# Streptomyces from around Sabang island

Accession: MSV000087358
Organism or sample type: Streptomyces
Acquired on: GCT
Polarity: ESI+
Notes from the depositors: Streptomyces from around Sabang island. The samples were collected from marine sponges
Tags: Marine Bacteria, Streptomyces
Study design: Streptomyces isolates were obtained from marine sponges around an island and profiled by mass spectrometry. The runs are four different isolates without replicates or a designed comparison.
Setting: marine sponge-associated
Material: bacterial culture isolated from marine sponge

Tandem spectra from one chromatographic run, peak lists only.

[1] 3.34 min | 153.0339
MZ = { 48.9453, 82.0538, 94.0561, 95.0077, 95.0559, 98.0566, 99.0816, 108.0139, 108.1020, 110.0420, 125.0810, 127.0721, 128.0383, 136.0103, 151.0760 };
relInt = { 14, 33, 86, 31, 23, 35, 69, 35, 13, 100, 24, 42, 22, 37, 15 };

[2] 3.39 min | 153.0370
MZ = { 96.0517, 100.0708, 106.0667, 108.0815, 109.0641, 110.0360, 110.9067, 111.0392, 119.1545, 120.0380, 127.0850, 136.0135, 137.0114, 138.0760 };
relInt = { 11, 11, 14, 13, 18, 100, 8, 17, 8, 13, 27, 12, 11, 12 };

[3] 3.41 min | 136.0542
MZ = { 56.2232, 91.0497, 111.0596, 120.0415, 124.3628 };
relInt = { 8, 91, 59, 100, 8 };

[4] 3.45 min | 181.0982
MZ = { 87.8958, 91.0465, 91.9077, 94.0568, 96.0438, 99.0467, 101.1064, 102.0791, 102.9427, 103.0656, 104.9714, 106.9877, 109.0596, 110.0664, 117.0529, 119.0761, 121.0618, 122.0622, 123.0834, 125.0672, 127.8290, 135.0812, 135.1384, 136.0080, 136.0663, 146.0619 };
relInt = { 7, 5, 2, 12, 8, 3, 11, 9, 7, 9, 1, 2, 1, 8, 6, 5, 100, 23, 13, 5, 1, 1, 3, 2, 1, 6 };

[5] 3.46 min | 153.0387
MZ = { 83.9216, 87.9456, 94.0606, 95.0570, 99.1107, 107.0429, 110.0328, 112.0739, 125.0859, 126.0945, 127.0814, 131.9362, 134.0552, 136.0080, 145.9705 };
relInt = { 5, 2, 12, 9, 13, 11, 100, 11, 16, 9, 31, 4, 12, 16, 2 };

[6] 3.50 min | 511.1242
MZ = { 94.0330, 97.0271, 110.0602, 113.0322, 114.0338, 120.0763, 125.0608, 127.0721, 136.0627, 137.0699, 149.0236, 153.0371, 160.0086, 207.0612, 256.9764, 264.0523, 265.0795, 266.1146, 266.7936, 266.8602, 267.0667, 267.7780, 268.1016, 269.0970, 270.0862, 280.0563, 283.0713, 293.0039, 295.0911, 298.0816, 318.0156, 352.0668, 394.1277, 395.0267, 433.0445, 435.1702 };
relInt = { 1, 1, 1, 5, 1, 2, 1, 2, 100, 7, 1, 3, 1, 1, 1, 2, 8, 1, 1, 2, 58, 1, 83, 10, 2, 1, 3, 2, 1, 1, 2, 1, 1, 1, 1, 1 };

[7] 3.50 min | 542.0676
MZ = { 96.0411, 110.0309, 113.0304, 121.0427, 136.0656, 137.0420, 142.0542, 149.0326, 153.0655, 182.0976, 250.0567, 263.0764, 268.0952, 277.9625, 279.0566, 285.0493, 294.1502, 297.1005, 299.0779, 299.1772, 301.0560, 301.1191, 303.1341, 305.0591, 311.1005, 316.0553, 317.0077, 321.1104, 329.0697, 334.0073, 373.0610, 374.1793, 401.0324, 411.0403, 430.0447, 444.9953 };
relInt = { 39, 31, 83, 34, 57, 60, 25, 26, 33, 27, 42, 26, 61, 34, 26, 27, 34, 82, 56, 38, 49, 52, 27, 27, 62, 32, 100, 27, 30, 64, 40, 27, 41, 32, 34, 34 };

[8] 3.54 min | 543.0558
MZ = { 100.0683, 113.0325, 114.0551, 127.9863, 128.9828, 130.0323, 136.0644, 138.0604, 264.0404, 265.0809, 267.0618, 268.0933, 272.0240, 280.0836, 281.0771, 283.0546, 295.1176, 297.1445, 297.9854, 298.0922, 298.1981, 299.0910, 301.0499, 302.1053, 314.0753, 315.0074, 317.0484, 318.0289, 342.1907, 353.1219, 389.0403, 410.0851, 411.0383, 413.0641, 456.1522, 496.0391 };
relInt = { 30, 80, 27, 22, 24, 24, 100, 25, 34, 21, 83, 23, 27, 25, 24, 24, 21, 48, 29, 25, 24, 35, 24, 23, 21, 47, 38, 34, 21, 23, 24, 21, 23, 26, 22, 21 };

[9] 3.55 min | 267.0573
MZ = { 91.0423, 92.0252, 94.0350, 97.0251, 98.9708, 105.0385, 107.0813, 109.0521, 110.0547, 112.0458, 113.0439, 114.0674, 115.0891, 119.0326, 120.0762, 123.0798, 127.0690, 135.0133, 136.0610, 137.0437, 141.9806, 149.0612, 154.0573, 156.0651, 238.0268, 239.1866, 249.0503 };
relInt = { 1, 2, 2, 1, 1, 1, 2, 1, 1, 1, 1, 1, 1, 22, 2, 2, 4, 1, 100, 11, 1, 3, 1, 1, 1, 2, 1 };

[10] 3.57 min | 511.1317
MZ = { 92.0210, 95.9946, 107.0728, 112.0375, 113.0310, 113.0872, 119.0305, 123.0870, 125.0704, 127.0570, 136.0592, 137.0592, 150.0090, 153.9336, 155.0343, 159.9740, 253.1487, 264.0481, 265.0785, 266.0974, 267.0653, 268.1006, 269.1047, 270.0826, 273.0818, 283.0642, 285.0831, 297.1960, 319.0270, 324.1552, 332.0083, 351.0482, 381.0284, 395.0560, 445.3636, 492.9547 };
relInt = { 1, 2, 1, 1, 5, 1, 3, 2, 1, 1, 100, 7, 1, 2, 1, 2, 2, 2, 3, 3, 76, 79, 15, 3, 1, 2, 2, 1, 2, 1, 2, 1, 1, 1, 1, 1 };

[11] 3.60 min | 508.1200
MZ = { 99.0325, 105.0668, 107.0805, 113.0591, 116.9601, 125.0439, 128.0810, 134.0524, 136.0604, 136.8806, 137.0544, 137.1246, 167.0034, 263.0360, 265.0949, 266.3098, 267.0579, 268.0977, 271.0765, 291.0516, 297.0143, 299.0030, 301.0307, 319.0042, 375.0640, 390.0991, 392.0364, 413.0721, 414.0680, 417.0184, 419.0343, 445.1210, 451.2493, 472.0846, 478.3324, 506.2384 };
relInt = { 3, 3, 2, 8, 2, 2, 2, 2, 19, 3, 2, 2, 2, 4, 9, 2, 100, 12, 3, 3, 2, 3, 2, 2, 2, 4, 2, 3, 3, 2, 2, 2, 2, 3, 3, 2 };

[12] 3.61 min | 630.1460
MZ = { 113.0373, 142.9281, 262.1070, 264.0553, 265.0480, 268.0750, 284.1176, 299.0158, 316.9975, 320.9765, 321.9897, 358.0145, 370.0434, 386.0420, 386.2274, 387.0645, 388.0981, 395.1439, 399.0242, 400.0374, 401.0789, 412.1117, 413.0699, 417.0683, 419.0614, 424.0441, 431.2017, 496.0675, 504.9967, 511.1111, 513.1481, 527.1117, 539.0583, 542.0493, 545.0944, 560.7519 };
relInt = { 79, 16, 17, 100, 24, 17, 21, 27, 17, 20, 17, 18, 19, 19, 22, 21, 31, 19, 18, 18, 26, 15, 32, 20, 16, 23, 15, 19, 16, 20, 29, 21, 19, 44, 19, 22 };

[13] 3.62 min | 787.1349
MZ = { 113.0336, 264.9244, 267.0694, 278.0806, 283.0634, 284.0809, 297.9937, 299.0168, 317.0142, 318.0186, 335.0089, 355.7380, 367.9760, 378.8726, 411.0293, 414.0249, 414.1216, 417.2000, 419.0987, 425.8621, 431.1411, 434.0545, 441.0719, 464.1131, 484.0549, 541.6627, 542.0446, 543.0740, 544.0826, 545.0763, 576.8523, 583.0398, 603.9993, 604.3532, 638.2338, 673.2277 };
relInt = { 33, 19, 35, 19, 16, 19, 33, 22, 51, 28, 20, 19, 19, 15, 24, 17, 19, 16, 23, 16, 17, 17, 17, 16, 22, 18, 16, 100, 100, 64, 17, 19, 16, 20, 17, 17 };

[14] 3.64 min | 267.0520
MZ = { 87.9056, 94.0320, 96.0524, 108.0467, 109.0692, 110.0348, 110.0913, 111.0435, 117.0630, 119.0311, 120.0244, 121.0652, 124.0824, 128.0743, 130.0506, 134.9833, 135.0405, 135.9552, 136.0600, 136.9516, 137.0510, 151.1034, 156.0401, 207.2034, 267.0527 };
relInt = { 1, 6, 2, 2, 4, 2, 1, 1, 3, 38, 3, 2, 2, 2, 1, 1, 3, 2, 100, 1, 16, 2, 1, 1, 1 };

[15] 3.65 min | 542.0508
MZ = { 103.0562, 113.0386, 114.0357, 130.9653, 131.9276, 138.0787, 178.0805, 181.9540, 264.9260, 265.0849, 267.0724, 268.0441, 269.9995, 271.8911, 281.0030, 283.0671, 295.0656, 297.0778, 298.0571, 299.0906, 299.9923, 300.1391, 311.0985, 315.0074, 318.0212, 319.0043, 320.0702, 328.0529, 334.0128, 344.9736, 363.0618, 370.0245, 371.0562, 410.0265, 413.0540, 428.0978 };
relInt = { 50, 62, 71, 37, 40, 37, 42, 50, 38, 60, 77, 44, 35, 48, 43, 38, 40, 71, 37, 100, 46, 44, 34, 34, 33, 39, 50, 41, 39, 35, 35, 49, 51, 49, 50, 42 };

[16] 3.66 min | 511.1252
MZ = { 94.0428, 97.0341, 106.0617, 107.0353, 108.0445, 113.0350, 114.0423, 119.0367, 121.0508, 125.0840, 136.0598, 137.0540, 155.0265, 163.9954, 193.0217, 261.1179, 264.0499, 265.0924, 265.9870, 266.8696, 267.0623, 268.0992, 269.0975, 269.1997, 270.0854, 283.0702, 285.0656, 287.0357, 293.0168, 302.1527, 319.0815, 334.0242, 356.1055, 375.0318, 422.7419, 449.8467 };
relInt = { 1, 4, 1, 1, 1, 3, 2, 2, 1, 2, 94, 4, 1, 1, 1, 2, 1, 8, 2, 2, 100, 66, 10, 2, 1, 3, 1, 1, 2, 2, 1, 1, 1, 1, 1, 1 };

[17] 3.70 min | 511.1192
MZ = { 97.0357, 97.0965, 100.0389, 110.0410, 113.0427, 119.0357, 136.0592, 137.0573, 141.0842, 147.0114, 194.0409, 252.1319, 263.0783, 265.0962, 266.7724, 267.0667, 268.0998, 269.1064, 270.1104, 273.0902, 276.1458, 278.9923, 285.1257, 294.0317, 301.0471, 317.0215, 319.0067, 331.0941, 395.0495, 442.0268 };
relInt = { 2, 1, 1, 1, 1, 3, 100, 5, 1, 1, 1, 1, 1, 2, 2, 58, 68, 7, 2, 1, 1, 1, 1, 1, 1, 2, 1, 1, 2, 1 };

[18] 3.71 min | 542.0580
MZ = { 107.0135, 113.0328, 123.0967, 126.1056, 131.0661, 133.0533, 136.0553, 139.1196, 164.0728, 211.0976, 254.9716, 267.0729, 268.0986, 277.1459, 278.9770, 279.9847, 282.0651, 294.9935, 299.1111, 300.0385, 300.1495, 309.0497, 318.0330, 319.0360, 320.9996, 332.0360, 334.0128, 362.0479, 388.0164, 411.1125, 412.0246, 415.2250, 430.0237, 442.0526, 444.1264, 511.3600 };
relInt = { 28, 59, 27, 32, 39, 29, 99, 27, 29, 26, 27, 51, 100, 28, 31, 38, 30, 35, 39, 35, 27, 27, 45, 28, 35, 39, 55, 32, 39, 31, 59, 27, 49, 50, 27, 28 };

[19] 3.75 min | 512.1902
MZ = { 97.0349, 113.0312, 119.0422, 136.0608, 137.0566, 140.0678, 265.0829, 267.0729, 268.1030, 269.1021, 283.0562, 317.0224 };
relInt = { 1, 1, 1, 100, 11, 1, 2, 21, 70, 9, 1, 1 };

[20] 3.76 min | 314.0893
MZ = { 91.0532, 95.0687, 97.0233, 99.0556, 102.0842, 103.0494, 107.0114, 107.0847, 108.0893, 109.0515, 110.0404, 115.0065, 116.0655, 121.0769, 123.0818, 124.0872, 131.0487, 133.0609, 134.0535, 134.1537, 135.0305, 136.0604, 145.0576, 152.0578, 154.0769, 171.9999, 251.2465, 263.2295, 265.2995, 294.9773, 296.0805, 296.8308, 297.1383, 298.1296, 298.7021, 312.2086 };
relInt = { 8, 10, 61, 4, 7, 12, 9, 7, 8, 7, 9, 7, 7, 7, 12, 23, 6, 9, 9, 4, 6, 100, 7, 8, 5, 9, 5, 5, 5, 5, 16, 5, 9, 8, 4, 7 };

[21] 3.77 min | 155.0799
MZ = { 79.0089, 82.0611, 91.0513, 99.0896, 106.0772, 108.0904, 124.0653, 127.0837, 128.0839, 130.0607, 136.0730, 155.0797 };
relInt = { 27, 37, 23, 43, 33, 31, 8, 98, 3, 31, 39, 100 };

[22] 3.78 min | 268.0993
MZ = { 92.0198, 94.0333, 103.0376, 109.0512, 110.0487, 119.0322, 124.0427, 136.0609, 137.0575, 138.0304 };
relInt = { 1, 5, 1, 2, 1, 29, 1, 100, 12, 1 };

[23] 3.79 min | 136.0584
MZ = { 62.6578, 63.8273, 91.0494, 95.5009 };
relInt = { 7, 23, 100, 5 };

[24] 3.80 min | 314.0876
MZ = { 97.0209, 98.0335, 103.0488, 105.0682, 107.0756, 109.0199, 110.0486, 114.0812, 119.0295, 121.0698, 123.0722, 124.0354, 124.0900, 125.0987, 128.0618, 136.0585, 137.0562, 138.0820, 139.9901, 143.0370, 150.0548, 153.0890, 157.0591, 185.0897, 237.0013, 249.1304, 272.1216, 279.1349, 283.0807, 285.0401, 287.1860, 296.0815, 297.0761, 298.1212, 312.1323, 312.3052 };
relInt = { 47, 10, 9, 8, 11, 10, 12, 14, 33, 8, 16, 7, 8, 9, 10, 100, 30, 10, 10, 7, 11, 11, 10, 9, 12, 17, 9, 9, 7, 12, 7, 32, 29, 10, 7, 8 };

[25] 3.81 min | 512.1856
MZ = { 97.0346, 119.0381, 136.0605, 137.0600, 267.0785, 268.1021, 269.1016, 270.1031, 271.1194, 283.0719 };
relInt = { 3, 2, 100, 9, 28, 93, 11, 2, 1, 1 };

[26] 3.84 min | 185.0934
MZ = { 80.9799, 87.0419, 89.0275, 93.0697, 94.0558, 95.0805, 96.0742, 96.9303, 99.0043, 107.0504, 108.0366, 110.0562, 111.1135, 114.0583, 115.0677, 116.0487, 116.9236, 118.9041, 121.0730, 123.0368, 124.0866, 125.0668, 126.0672, 128.0730, 130.0586, 134.0535, 139.0076, 148.0604, 149.0608, 152.9171, 164.9970, 170.8634 };
relInt = { 9, 48, 43, 44, 100, 26, 35, 19, 6, 50, 40, 74, 36, 33, 42, 30, 30, 15, 35, 41, 36, 50, 20, 30, 35, 41, 8, 40, 8, 44, 11, 6 };

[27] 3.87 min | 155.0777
MZ = { 91.0479, 99.0830, 108.0726, 117.0463, 127.0834, 127.8654, 136.0719, 139.0506, 149.8984 };
relInt = { 21, 27, 24, 13, 100, 4, 47, 18, 7 };

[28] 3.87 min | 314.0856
MZ = { 96.9551, 97.0264, 98.0494, 99.0149, 105.0647, 109.0527, 110.0524, 111.0378, 119.0253, 119.0837, 120.0506, 123.0842, 125.0208, 126.0617, 128.0531, 132.0454, 135.0528, 136.0616, 137.0411, 143.0391, 145.0677, 146.9625, 160.0783, 162.1052, 189.1668, 209.1499, 260.1779, 271.1689, 282.0369, 285.1406, 294.1231, 296.0900, 296.3494, 297.0704, 298.0089, 305.0622 };
relInt = { 3, 75, 15, 6, 7, 7, 5, 10, 7, 7, 3, 12, 5, 3, 7, 7, 4, 100, 12, 8, 6, 7, 4, 5, 4, 5, 5, 3, 5, 5, 5, 13, 3, 5, 4, 4 };

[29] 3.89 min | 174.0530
MZ = { 88.9624, 91.0434, 92.0780, 96.0413, 98.0896, 98.9560, 101.0186, 102.0428, 102.9505, 103.0526, 105.0711, 109.0437, 112.0224, 116.0725, 117.0747, 117.9504, 118.0589, 119.0581, 127.0346, 128.0507, 129.0441, 130.0559, 130.9400, 131.0667, 146.0607, 157.0200 };
relInt = { 4, 22, 10, 28, 14, 3, 11, 100, 4, 44, 21, 15, 15, 13, 13, 7, 22, 11, 6, 35, 13, 35, 5, 19, 13, 6 };

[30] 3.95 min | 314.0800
MZ = { 91.0474, 97.0228, 98.0337, 103.0165, 103.0670, 104.0488, 105.0399, 110.0691, 111.0359, 112.0670, 114.0604, 115.0165, 119.0361, 120.0396, 121.0595, 126.0084, 127.0681, 128.0891, 135.0585, 136.0610, 137.0475, 143.0135, 144.0963, 148.0557, 155.0807, 160.0717, 161.0904, 164.0514, 177.1107, 266.1065, 279.0914, 284.0783, 296.0763, 297.1007, 299.0577, 312.1155 };
relInt = { 7, 39, 4, 8, 3, 4, 4, 6, 4, 4, 4, 5, 5, 4, 11, 3, 4, 3, 4, 100, 14, 4, 4, 3, 4, 3, 3, 5, 4, 3, 4, 4, 8, 5, 4, 3 };

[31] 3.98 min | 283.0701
MZ = { 51.8942, 62.0291, 87.9104, 91.0479, 95.0432, 98.0548, 100.9994, 103.0576, 104.0552, 105.0605, 105.9262, 110.0751, 117.0650, 117.9330, 120.0392, 121.0827, 122.0556, 123.0823, 130.0761, 133.0425, 133.1070, 135.0917, 136.0536, 137.0463, 138.0494, 143.0586, 150.0737, 155.0831, 158.0837, 181.9854, 264.0637, 269.0945, 281.0304 };
relInt = { 5, 5, 21, 42, 28, 24, 23, 30, 26, 22, 34, 44, 19, 11, 25, 26, 25, 37, 28, 25, 23, 23, 49, 24, 17, 9, 23, 100, 16, 17, 23, 23, 32 };

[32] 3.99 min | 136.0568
MZ = { 78.0705, 91.0493, 118.9708 };
relInt = { 7, 39, 100 };

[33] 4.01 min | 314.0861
MZ = { 91.0460, 93.0406, 94.0370, 95.0050, 97.0229, 98.0295, 103.0505, 105.0711, 108.0456, 109.0468, 110.0449, 119.0323, 119.1094, 121.0258, 123.0858, 126.0514, 127.0726, 128.0367, 131.0544, 136.0586, 137.0375, 138.0960, 143.0265, 148.0582, 149.0705, 155.0765, 161.0420, 164.0532, 184.0525, 248.0717, 276.0885, 278.0700, 280.1035, 289.2049, 296.0822, 298.1207 };
relInt = { 1, 2, 1, 2, 54, 5, 1, 1, 2, 3, 4, 12, 2, 1, 2, 2, 3, 2, 1, 100, 9, 2, 2, 2, 3, 2, 1, 4, 2, 1, 2, 1, 1, 1, 12, 1 };

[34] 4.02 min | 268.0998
MZ = { 94.0337, 105.0628, 109.0494, 113.0651, 119.0326, 120.0363, 133.0483, 136.0616, 137.0546 };
relInt = { 5, 1, 3, 1, 33, 2, 1, 100, 11 };

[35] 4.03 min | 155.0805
MZ = { 96.0343, 98.0458, 99.0832, 108.0552, 110.0465, 110.0919, 119.9248, 127.0895, 128.0890, 130.0551 };
relInt = { 42, 28, 76, 58, 25, 31, 4, 100, 37, 34 };

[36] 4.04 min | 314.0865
MZ = { 94.0340, 97.0241, 98.0279, 102.0524, 103.0197, 105.0622, 108.0316, 111.0515, 119.0316, 120.0343, 135.0491, 135.9534, 136.0602, 137.0515, 143.0105, 148.0688, 162.0485, 164.0525, 278.0661, 281.0324, 281.1507, 296.0802, 297.1050, 299.0742 };
relInt = { 2, 46, 2, 1, 2, 1, 1, 1, 6, 1, 1, 1, 100, 13, 2, 3, 1, 1, 6, 1, 1, 11, 1, 1 };

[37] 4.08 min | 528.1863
MZ = { 110.0666, 123.0831, 127.0921, 136.0604, 137.0584, 139.0878, 150.0750, 153.0409, 261.0836, 267.0791, 268.1031, 268.9866, 269.1052, 270.0950, 271.0903, 282.1683, 283.0699, 284.0657, 285.1146, 286.1133, 287.0508, 288.0622, 305.0916, 314.0888, 340.1457, 343.1411, 345.0454, 347.0339, 357.9900, 360.0198, 367.0147, 374.0125, 375.1160, 401.0482, 412.1083, 450.0972 };
relInt = { 2, 1, 2, 100, 11, 2, 1, 1, 2, 22, 88, 1, 11, 3, 3, 2, 25, 3, 1, 2, 3, 2, 2, 4, 1, 2, 1, 1, 1, 1, 1, 2, 1, 2, 1, 1 };

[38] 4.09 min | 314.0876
MZ = { 94.0369, 97.0247, 98.0264, 103.0134, 119.0347, 120.0305, 129.0640, 130.0603, 136.0607, 137.0598, 138.0617, 142.0231, 148.0612, 149.0274, 154.0211, 164.0680, 272.1124, 273.1889, 278.0653, 296.0815, 297.0930 };
relInt = { 1, 54, 4, 1, 8, 1, 1, 1, 100, 11, 1, 1, 3, 1, 1, 2, 1, 1, 4, 7, 4 };

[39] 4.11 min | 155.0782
MZ = { 64.9926, 85.0318, 108.0654, 109.0005, 110.0543, 112.0410, 115.9462, 123.0612, 127.0807, 129.0917, 136.0728 };
relInt = { 3, 17, 24, 10, 10, 17, 3, 21, 100, 27, 21 };

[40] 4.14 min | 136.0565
MZ = { 60.2300, 92.0378, 107.6125, 107.6724, 108.2643, 120.0391, 123.1691 };
relInt = { 12, 10, 18, 13, 22, 100, 10 };
